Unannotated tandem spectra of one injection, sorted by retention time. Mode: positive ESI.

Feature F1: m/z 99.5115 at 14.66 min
M/Z;height
78.9992;9
87.0022;7
88.0033;35
89.0022;3
90.9453;4
92.9486;2
93.0024;4
96.0088;8
97.0087;100
98.0063;11

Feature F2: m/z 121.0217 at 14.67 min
M/Z;height
78.9271;13
78.9498;22
78.9963;19
84.9509;18
86.9396;16
88.0035;32
88.0225;100
88.9528;12
90.9492;23
91.0265;21
96.9323;11
97.0267;43
98.0048;21
100.0129;18
106.0125;13
109.0238;21
111.0154;23
111.0367;22
111.9628;18
112.9643;17
114.9792;16
116.9559;14
117.9588;10
118.0062;23
118.9641;25
121.0216;20

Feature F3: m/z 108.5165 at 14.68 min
M/Z;height
77.0204;3
77.9937;5
86.0061;5
86.0302;3
86.9789;4
87.0031;100
88.0045;10
88.0201;5
89.9467;2
90.9479;6
90.9853;3
94.9509;3
95.0110;7
95.0299;3
96.0077;93
97.0083;13
97.0269;3
97.9458;2
98.0126;50
98.9827;3
99.9448;7
103.0301;3
104.0354;3
105.0146;11
106.0125;3
107.0159;8

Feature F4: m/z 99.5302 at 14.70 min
M/Z;height
77.9975;15
79.0194;11
86.0214;5
87.0039;75
88.0038;21
88.0229;12
90.9232;4
90.9456;11
92.9508;5
96.0081;100
97.0087;95
97.0266;18
98.0057;7

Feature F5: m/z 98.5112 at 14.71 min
M/Z;height
77.0702;4
77.9969;9
86.0033;3
86.9447;2
87.0035;100
87.0906;2
88.0021;10
90.9470;6
95.0106;5
95.0293;3
96.0082;71
97.0082;13

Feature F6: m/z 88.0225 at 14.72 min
M/Z;height
77.9991;36
86.0070;100

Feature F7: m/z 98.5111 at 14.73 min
M/Z;height
77.9975;3
86.0024;5
87.0028;74
88.0053;5
88.0230;2
90.9468;7
94.9846;3
95.0103;10
96.0085;100
97.0093;11

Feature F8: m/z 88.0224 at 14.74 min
M/Z;height
77.9811;37
77.9992;46
85.9943;34
86.0086;100

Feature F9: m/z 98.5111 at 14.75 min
M/Z;height
77.9969;2
86.0056;13
86.0272;3
86.9764;3
87.0029;89
88.0244;3
90.9476;15
96.0085;100
97.0066;10

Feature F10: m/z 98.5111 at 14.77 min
M/Z;height
77.9971;5
86.0051;6
87.0033;100
87.0253;2
90.9464;2
94.9555;2
95.0117;7
96.0082;59
97.0073;6

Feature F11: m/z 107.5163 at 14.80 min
M/Z;height
79.0537;14
85.9923;21
86.0060;100
94.9115;27
95.0118;66
96.0105;21
97.0084;15
97.9938;27
98.0109;39

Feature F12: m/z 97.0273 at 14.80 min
M/Z;height
77.9949;10
83.0009;12
86.0033;9
86.9362;10
87.0029;100
95.0130;10

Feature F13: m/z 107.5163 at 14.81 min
M/Z;height
86.0064;100
87.0054;31
88.0235;51
93.0172;58
94.0115;41
95.0106;68
96.0084;31
97.9887;19
98.0154;31

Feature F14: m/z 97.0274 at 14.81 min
M/Z;height
75.0403;6
77.9982;17
86.0097;8
87.0033;100
88.0030;12
89.9515;11
95.0111;7

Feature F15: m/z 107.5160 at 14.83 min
M/Z;height
77.0020;87
81.9994;34
85.0079;100
86.0011;54
95.0103;54
95.0295;52
96.0077;38
97.9420;34
100.0326;49

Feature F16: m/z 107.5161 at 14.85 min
M/Z;height
78.9956;44
86.0065;100
87.0035;88
93.0168;35
95.0106;47
95.0706;30
97.0124;56

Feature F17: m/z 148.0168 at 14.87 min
M/Z;height
88.9509;10
111.9698;11
122.9501;13
122.9675;14
123.9316;10
123.9618;100
124.0122;37
126.9726;8
126.9977;7
128.9488;30
130.0110;16
131.1679;7
133.9555;8
148.0172;53

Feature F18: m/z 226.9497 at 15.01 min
M/Z;height
90.9476;8
100.9415;10
114.9709;37
118.9406;23
125.9532;12
127.9735;8
128.9494;16
129.0621;10
130.0367;11
131.0466;24
132.0509;9
140.9922;9
141.9574;8
142.9641;30
145.9234;23
159.9670;19
163.9393;68
169.0700;18
175.0334;8
181.9485;71
184.9696;23
186.9545;100
187.0403;11
196.9208;9
201.9412;10
204.9522;29
205.9655;9
213.0541;23

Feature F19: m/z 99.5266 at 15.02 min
M/Z;height
77.9979;5
79.0155;3
86.0050;7
87.0034;100
88.0200;4
90.9468;7
92.8968;2
95.0104;4
96.0090;61
97.0141;8
97.9688;3
98.0079;5

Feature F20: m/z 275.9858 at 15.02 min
M/Z;height
132.9012;11
144.0792;12
149.0256;14
149.9291;10
168.9003;18
168.9244;30
170.9790;14
179.9262;10
183.9053;23
185.9132;11
186.9362;21
195.8819;11
199.9241;10
201.9170;17
203.9356;23
204.9438;32
206.9383;10
213.9217;100
216.9514;11
218.9346;12
229.9398;16
231.9309;62
234.9471;37
235.8934;21
236.9621;11
254.9485;28
270.9724;10
271.9324;14

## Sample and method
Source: Citrus sinensis
Mass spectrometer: maXis 4G
Preparation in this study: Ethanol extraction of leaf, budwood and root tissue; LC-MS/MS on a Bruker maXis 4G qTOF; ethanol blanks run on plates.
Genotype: rootstock Sour Orange
Setting: orchard grove
Strain: Parson Brown scion
Health: Survivor
Material: Budwood
Extract: ethanol
Disease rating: 2.5
Title: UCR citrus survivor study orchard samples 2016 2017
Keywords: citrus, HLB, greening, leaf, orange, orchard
